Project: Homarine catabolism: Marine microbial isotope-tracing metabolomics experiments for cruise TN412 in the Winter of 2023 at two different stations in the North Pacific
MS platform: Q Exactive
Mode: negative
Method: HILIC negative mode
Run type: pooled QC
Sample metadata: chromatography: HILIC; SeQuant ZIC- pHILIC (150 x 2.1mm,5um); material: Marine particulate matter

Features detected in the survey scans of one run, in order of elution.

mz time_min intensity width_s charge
219.088 22.99 8.7e4 13 -
232.084 22.99 8.5e4 12 -
168.041 22.99 8.4e4 31 -
185.046 22.99 6.8e4 12 -
189.041 22.99 6.6e4 14 -
118.004 22.99 6.6e4 24 -
230.068 22.99 5.6e4 24 -
174.042 22.99 5.4e4 19 -
209.068 22.99 5.3e4 26 -
129.045 22.99 5.3e4 11 -
192.041 22.99 4.7e4 29 -
150.066 23.01 4.9e5 25 -
69.008 23.01 4.1e5 30 -
171.067 23.01 3.2e5 23 -
67.029 23.01 3.0e5 30 -
120.019 23.01 2.7e5 14 -
84.019 23.01 2.4e5 30 -
135.055 23.01 2.4e5 13 -
127.050 23.01 2.2e5 13 -
110.043 23.01 1.9e5 34 -
205.073 23.01 1.5e5 22 -
151.062 23.01 1.5e5 14 -
135.019 23.01 1.4e5 32 -
126.030 23.01 1.4e5 27 -
158.046 23.01 1.0e5 16 -
200.057 23.01 9.2e4 19 -
218.068 23.01 8.5e4 34 -
167.046 23.01 8.0e4 16 -
127.014 23.01 7.5e4 35 -
61.004 23.01 5.9e4 13 -
244.084 23.01 5.6e4 13 -
153.041 23.01 4.4e4 14 -
164.046 23.03 2.8e5 30 -
137.046 23.03 1.7e5 31 -
112.039 23.03 1.4e5 30 -
214.082 23.03 8.8e4 7 -
220.084 23.03 8.4e4 18 -
181.073 23.03 7.4e4 13 -
144.019 23.03 7.0e4 34 -
95.060 23.03 6.8e4 20 -
210.078 23.03 6.8e4 22 -
66.017 23.03 6.2e4 23 -
221.068 23.03 6.2e4 7 -
153.066 23.03 6.1e4 20 -
211.074 23.03 6.0e4 11 -
146.046 23.04 6.4e4 31 -
88.003 23.04 4.5e4 16 -
195.052 23.04 4.5e4 15 -
217.073 23.07 1.0e5 22 -
192.077 23.07 7.6e4 25 -
226.073 23.07 7.0e4 27 -
241.085 23.07 6.6e4 24 -
215.068 23.07 5.4e4 12 -
176.065 23.07 4.6e4 14 -
221.439 23.07 4.3e4 18 -
164.082 23.09 8.2e4 37 -
122.043 23.09 6.0e4 48 -
134.071 23.17 1.0e5 17 -
164.057 23.17 6.3e4 16 -
61.005 23.17 4.7e4 9 -
118.040 23.18 4.2e5 17 -
123.019 23.18 2.7e5 30 -
127.050 23.18 1.7e5 7 -
129.030 23.18 1.0e5 30 -
61.036 23.18 7.2e4 21 -
165.066 23.18 4.9e4 8 -
100.039 23.20 1.3e5 30 -
187.958 23.20 4.9e4 24 -
152.983 23.23 5.8e4 63 -
121.003 23.23 5.1e4 29 -
191.975 23.25 2.0e5 453 -
248.966 23.26 9.3e4 26 -
313.397 23.26 5.0e4 8 -
96.008 23.28 3.7e5 30 -
133.984 23.28 3.4e5 106 -
61.027 23.28 6.1e4 45 -
83.993 23.28 5.9e4 60 -
126.066 23.28 4.6e4 8 -
155.036 23.28 4.4e4 6 -
193.973 23.29 6.4e4 25 -
93.020 23.29 4.9e4 18 -
135.982 23.31 6.9e4 54 -
101.035 23.32 1.2e5 33 -
180.041 23.32 6.6e4 15 -
188.046 23.32 4.9e4 4 -
170.057 23.32 4.5e4 9 -
230.068 23.32 4.3e4 4 -
246.100 23.34 4.5e4 6 -
123.067 23.34 4.4e4 13 -
73.016 23.35 3.4e5 5 -
146.035 23.35 2.0e5 5 -
72.992 23.35 1.3e5 33 -
221.439 23.37 4.6e4 7 -
134.981 23.38 4.1e5 380 -
253.924 23.40 5.0e4 7 -
312.896 23.43 5.0e4 7 -
61.996 23.45 4.4e5 6 -
249.977 23.45 6.3e4 6 -
137.035 23.46 3.6e5 6 -
185.083 23.46 5.5e4 9 -
157.011 23.46 5.1e4 24 -
246.100 23.46 5.0e4 9 -
61.017 23.48 2.4e5 6 -
135.944 23.48 1.4e5 15 -
207.948 23.48 5.7e4 7 -
152.046 23.49 3.1e5 9 -
100.003 23.49 1.3e5 38 -
138.066 23.51 2.1e5 20 -
159.067 23.51 2.1e5 19 -
111.019 23.52 4.2e5 16 -
116.928 23.52 4.0e5 80 -
149.046 23.52 3.1e5 12 -
151.039 23.52 4.4e4 47 -
148.961 23.54 1.9e5 68 -
216.089 23.54 1.1e5 9 -
119.048 23.54 5.7e4 8 -
99.008 23.54 4.9e4 12 -
146.024 23.54 4.4e4 39 -
220.945 23.55 6.0e4 20 -
119.024 23.58 4.1e5 14 -
117.020 23.58 9.8e4 4 -
117.928 23.58 5.9e4 12 -
226.073 23.58 5.4e4 18 -
258.944 23.60 5.1e4 6 -
256.947 23.63 1.0e5 26 -
245.925 23.63 5.7e4 20 -
257.922 23.65 6.6e4 15 -
113.035 23.66 4.3e5 17 -
130.040 23.66 3.7e5 18 -
147.067 23.66 2.1e5 40 -
177.078 23.66 1.9e5 19 -
103.029 23.66 5.7e4 6 -
107.060 23.66 5.1e4 7 -
138.038 23.66 4.7e4 7 -
106.016 23.66 4.4e4 6 -
126.066 23.66 4.4e4 6 -
120.056 23.68 4.4e5 23 -
131.035 23.68 4.4e5 8 -
133.051 23.68 3.0e5 11 -
116.024 23.68 2.7e5 10 -
120.019 23.68 2.4e5 11 -
97.003 23.68 1.7e5 7 -
117.020 23.68 1.5e5 6 -
108.056 23.68 1.3e5 23 -
144.020 23.68 8.1e4 18 -
143.036 23.68 6.7e4 31 -
209.068 23.68 6.3e4 18 -
192.078 23.68 5.4e4 33 -
164.082 23.68 5.4e4 23 -
93.019 23.68 5.3e4 30 -
88.039 23.68 4.5e4 19 -
119.024 23.69 4.7e5 6 -
121.051 23.69 4.1e5 56 -
123.055 23.69 3.8e5 19 -
123.019 23.69 3.0e5 19 -
84.019 23.69 2.6e5 19 -
100.985 23.69 2.6e5 12 -
67.029 23.69 2.5e5 11 -
205.073 23.69 1.4e5 40 -
96.056 23.69 1.3e5 6 -
190.062 23.69 9.9e4 8 -
134.071 23.69 8.8e4 10 -
156.041 23.69 8.5e4 31 -
217.073 23.69 8.2e4 26 -
158.046 23.69 6.6e4 15 -
204.089 23.69 6.3e4 23 -
244.084 23.69 6.3e4 18 -
96.044 23.69 5.3e4 19 -
164.057 23.69 5.2e4 18 -
110.037 23.69 4.4e4 7 -
219.089 23.71 6.9e4 10 -
173.977 23.71 6.0e4 28 -
61.988 23.71 5.9e4 6 -
215.057 23.71 5.6e4 8 -
171.138 23.71 4.6e4 16 -
230.967 23.71 4.3e4 13 -
198.956 23.72 8.1e4 26 -
94.992 23.75 4.8e5 28 -
61.017 23.75 1.3e5 25 -
220.084 23.77 7.3e4 27 -
118.004 23.77 7.3e4 20 -
125.071 23.77 6.5e4 16 -
258.921 23.77 5.3e4 6 -
139.062 23.77 4.9e4 29 -
61.017 23.78 1.3e5 10 -
246.100 23.78 4.5e4 6 -
249.921 23.82 5.2e4 10 -
111.019 23.85 4.7e5 6 -
172.976 23.85 2.2e5 25 -
248.922 23.85 1.2e5 7 -
174.974 23.85 6.8e4 32 -
268.919 23.85 6.4e4 8 -
188.046 23.85 5.4e4 10 -
240.946 23.85 5.1e4 9 -
120.971 23.85 5.1e4 59 -
61.037 23.85 4.3e4 9 -
97.040 23.86 4.6e5 5 -
168.041 23.86 1.1e5 40 -
117.020 23.86 8.9e4 11 -
310.904 23.86 5.3e4 5 -
61.987 23.88 4.2e5 9 -
91.021 23.88 1.7e5 54 -
139.014 23.88 7.6e4 13 -
75.008 23.89 4.7e5 33 -
100.003 23.89 1.8e5 21 -
153.030 23.89 1.4e5 25 -
301.905 23.89 8.8e4 6 -
192.041 23.89 4.9e4 12 -
244.084 23.89 4.9e4 8 -
219.088 23.89 4.7e4 8 -
140.034 23.89 4.5e4 12 -
164.065 23.89 4.5e4 18 -
321.901 23.91 8.9e4 6 -
407.869 23.91 7.0e4 7 -
121.003 23.91 5.2e4 12 -
493.837 23.92 6.4e4 6 -
223.083 23.92 5.0e4 10 -
110.035 23.94 4.0e5 8 -
238.949 23.94 1.6e5 17 -
80.013 23.94 5.4e4 23 -
83.032 23.94 5.1e4 11 -
117.019 23.95 1.1e5 6 -
112.984 23.95 4.3e4 8 -
94.992 23.97 3.7e5 12 -
214.082 23.97 1.1e5 8 -
292.906 23.98 1.5e5 12 -
156.942 24.00 2.8e5 14 -
114.985 24.00 1.6e5 15 -
61.004 24.00 7.3e4 20 -
126.038 24.00 5.8e4 18 -
100.039 24.01 1.9e5 44 -
94.004 24.01 1.9e5 21 -
206.937 24.01 1.8e5 11 -
313.903 24.01 1.7e5 15 -
101.035 24.01 1.7e5 20 -
259.920 24.01 1.5e5 12 -
201.078 24.01 9.0e4 13 -
167.057 24.01 8.8e4 28 -
216.089 24.01 8.6e4 9 -
165.030 24.01 7.8e4 11 -
99.055 24.01 7.7e4 13 -
153.066 24.01 6.3e4 10 -
226.922 24.01 5.1e4 6 -
61.017 24.03 4.2e5 24 -
175.062 24.03 4.2e5 61 -
189.078 24.03 2.5e5 21 -
345.888 24.03 1.7e5 9 -
484.837 24.03 1.7e5 9 -
398.870 24.03 1.4e5 8 -
127.014 24.03 1.3e5 15 -
325.892 24.03 1.2e5 8 -
116.034 24.03 1.1e5 15 -
61.998 24.03 1.1e5 29 -
239.923 24.03 1.0e5 5 -
207.052 24.03 8.3e4 5 -
182.955 24.04 3.5e5 14 -
239.930 24.04 3.2e5 12 -
139.050 24.04 2.8e5 26 -
187.062 24.04 2.6e5 33 -
222.915 24.04 2.1e5 13 -
262.908 24.04 1.9e5 8 -
143.045 24.04 1.7e5 3 -
102.019 24.04 1.5e5 17 -
180.041 24.04 1.4e5 7 -
177.041 24.04 1.3e5 17 -
142.040 24.04 9.8e4 4 -
157.012 24.04 8.1e4 12 -
93.033 24.06 2.4e5 49 -
135.019 24.06 1.9e5 27 -
100.003 24.06 1.9e5 15 -
590.804 24.06 1.9e5 6 -
115.039 24.06 1.7e5 17 -
101.023 24.06 1.4e5 45 -
162.030 24.06 1.3e5 24 -
206.068 24.06 8.8e4 7 -
190.062 24.06 8.8e4 18 -
115.075 24.07 3.3e5 33 -
127.050 24.07 3.1e5 27 -
121.029 24.07 2.0e5 18 -
557.817 24.07 1.7e5 8 -
71.013 24.07 1.6e5 20 -
379.875 24.07 1.6e5 6 -
284.906 24.07 1.2e5 6 -
124.001 24.07 9.2e4 4 -
137.054 24.07 9.1e4 7 -
291.895 24.09 2.1e5 13 -
537.821 24.09 1.9e5 7 -
451.853 24.09 1.8e5 14 -
284.407 24.09 1.7e5 8 -
463.850 24.10 3.9e5 37 -
251.920 24.10 1.9e5 7 -
117.020 24.10 1.3e5 9 -
410.867 24.12 5.1e5 7 -
378.874 24.12 4.9e5 16 -
390.372 24.12 4.6e5 16 -
323.899 24.12 2.4e5 6 -
364.874 24.12 2.2e5 9 -
504.834 24.12 1.9e5 6 -
354.892 24.12 1.6e5 10 -
128.034 24.12 1.2e5 7 -
87.019 24.12 1.2e5 26 -
344.878 24.13 3.3e5 15 -
417.856 24.13 2.4e5 8 -
89.013 24.13 2.1e5 15 -
149.035 24.13 1.8e5 15 -
168.961 24.13 1.5e5 9 -
353.896 24.13 1.5e5 10 -
120.019 24.15 3.4e5 35 -
135.030 24.15 3.2e5 4 -
419.868 24.15 2.5e5 26 -
87.008 24.15 2.1e5 31 -
79.029 24.15 1.7e5 27 -
115.014 24.15 1.6e5 22 -
92.032 24.15 1.1e5 12 -
463.351 24.16 4.8e5 13 -
549.319 24.16 4.7e5 36 2
622.297 24.16 3.4e5 7 -
376.881 24.16 3.1e5 10 -
126.030 24.16 2.2e5 27 -
833.729 24.16 1.7e5 4 -
516.332 24.18 5.0e5 9 -
304.902 24.18 4.0e5 13 -
760.084 24.18 2.7e5 10 -
97.003 24.18 1.6e5 6 -
261.918 24.18 1.6e5 6 -
123.752 24.18 1.4e5 11 -
82.974 24.18 1.4e5 10 -
602.802 24.20 3.5e5 14 -
458.859 24.20 3.5e5 18 -
133.051 24.20 3.3e5 13 -
123.970 24.21 3.9e5 40 -
92.049 24.21 1.9e5 14 -
85.040 24.21 1.7e5 12 -
357.885 24.23 4.4e5 15 -
337.889 24.23 3.1e5 16 -
101.060 24.23 2.8e5 38 -
161.046 24.26 3.0e5 34 -
133.040 24.26 2.9e5 34 -
473.860 24.26 2.8e5 5 -
61.115 24.26 2.8e5 24 -
191.057 24.26 2.5e5 28 -
314.917 24.26 2.2e5 12 -
480.854 24.27 4.7e5 33 -
270.929 24.27 3.6e5 37 -
146.035 24.27 3.3e5 20 -
124.971 24.27 2.4e5 43 -
177.947 24.27 2.1e5 9 -
157.051 24.27 2.0e5 28 -
803.069 24.29 3.6e5 6 -
569.315 24.29 3.5e5 31 -
179.057 24.29 2.3e5 36 -
747.790 24.30 4.0e5 14 -
292.912 24.32 2.8e5 24 -
811.762 24.32 2.6e5 11 -
76.003 24.32 2.4e5 13 -
676.779 24.32 2.0e5 4 -
112.039 24.32 2.0e5 36 -
833.743 24.33 4.2e5 14 -
684.109 24.35 4.7e5 22 -
758.782 24.35 4.5e5 5 -
190.943 24.35 4.3e5 25 -
98.035 24.35 3.5e5 19 -
110.043 24.35 3.3e5 14 -
661.787 24.35 3.2e5 7 -
146.979 24.35 2.9e5 21 -
138.066 24.35 2.7e5 9 -
178.062 24.35 2.7e5 9 -
241.921 24.35 2.2e5 5 -
141.030 24.35 2.2e5 21 -
825.394 24.36 2.6e5 11 -
273.925 24.36 1.7e5 5 -
145.983 24.38 4.9e5 40 -
468.856 24.38 4.9e5 23 -
213.073 24.38 2.6e5 16 -
822.753 24.39 4.9e5 18 -
454.853 24.39 4.3e5 10 -
747.088 24.39 2.6e5 4 -
168.972 24.39 2.3e5 18 -
769.770 24.41 5.2e5 23 -
825.060 24.41 5.2e5 11 -
724.768 24.41 4.9e5 15 -
442.867 24.41 4.7e5 23 -
864.718 24.41 4.7e5 24 -
277.925 24.41 3.5e5 24 -
315.902 24.41 2.9e5 6 -
72.992 24.41 2.8e5 19 -
100.003 24.41 2.4e5 6 -
622.296 24.41 2.1e5 13 -
84.008 24.42 3.2e5 20 -
569.814 24.42 2.7e5 8 -
245.959 24.42 2.5e5 15 -
87.008 24.42 2.2e5 8 -
694.807 24.44 4.6e5 13 -
730.785 24.44 4.3e5 10 -
774.751 24.44 2.8e5 9 -
116.024 24.44 2.3e5 5 -
335.398 24.44 2.2e5 9 -
135.030 24.44 1.8e5 7 -
183.983 24.45 4.8e5 22 -
261.918 24.45 3.4e5 12 -
